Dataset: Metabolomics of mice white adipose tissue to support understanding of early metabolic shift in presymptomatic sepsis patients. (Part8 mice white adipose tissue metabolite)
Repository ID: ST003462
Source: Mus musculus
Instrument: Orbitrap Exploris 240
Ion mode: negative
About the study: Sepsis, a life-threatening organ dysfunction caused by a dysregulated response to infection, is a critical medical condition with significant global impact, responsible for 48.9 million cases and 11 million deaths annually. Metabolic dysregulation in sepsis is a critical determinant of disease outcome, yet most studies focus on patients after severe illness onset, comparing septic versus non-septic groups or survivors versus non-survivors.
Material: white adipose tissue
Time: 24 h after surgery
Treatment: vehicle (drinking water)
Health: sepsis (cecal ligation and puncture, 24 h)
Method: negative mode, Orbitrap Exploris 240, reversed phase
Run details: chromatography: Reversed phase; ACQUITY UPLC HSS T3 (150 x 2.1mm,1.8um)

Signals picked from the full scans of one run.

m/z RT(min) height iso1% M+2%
417.948 1.59 6.2e4 - -
325.913 1.60 1.4e5 - -
353.858 1.60 7.9e4 - -
319.878 1.60 5.8e4 - -
125.018 1.61 2.7e5 - -
115.004 1.61 2.1e5 - -
228.081 1.61 1.7e5 - -
221.902 1.61 5.9e4 - -
606.075 1.63 6.1e4 - -
279.908 1.64 1.4e5 6 36
126.881 1.64 9.5e4 - -
257.914 1.65 9.6e4 - -
257.819 1.67 1.3e5 - -
287.926 1.67 1.1e5 - -
289.923 1.67 7.2e4 - -
412.148 1.68 6.3e4 - -
317.937 1.68 5.9e4 - -
221.842 1.69 1.4e5 - -
219.845 1.70 2.2e5 - -
255.822 1.70 1.1e5 - -
137.899 1.71 2.9e5 - -
163.847 1.71 2.2e5 - -
197.808 1.71 1.4e5 - -
187.874 1.71 1.3e5 - -
270.911 1.71 6.6e4 - -
165.844 1.71 6.4e4 - -
195.811 1.73 1.1e5 - -
129.867 1.73 1.1e5 - -
199.805 1.73 6.6e4 - -
201.136 1.75 1.6e5 - -
102.934 1.75 7.2e4 - -
465.787 1.75 7.2e4 32 -
155.874 1.76 2.4e5 - -
229.874 1.76 1.9e5 - -
136.863 1.76 1.8e5 - -
157.872 1.76 1.7e5 - -
307.856 1.76 1.1e5 - -
180.973 1.76 1.0e5 - -
134.988 1.76 9.8e4 - -
231.871 1.76 6.9e4 - -
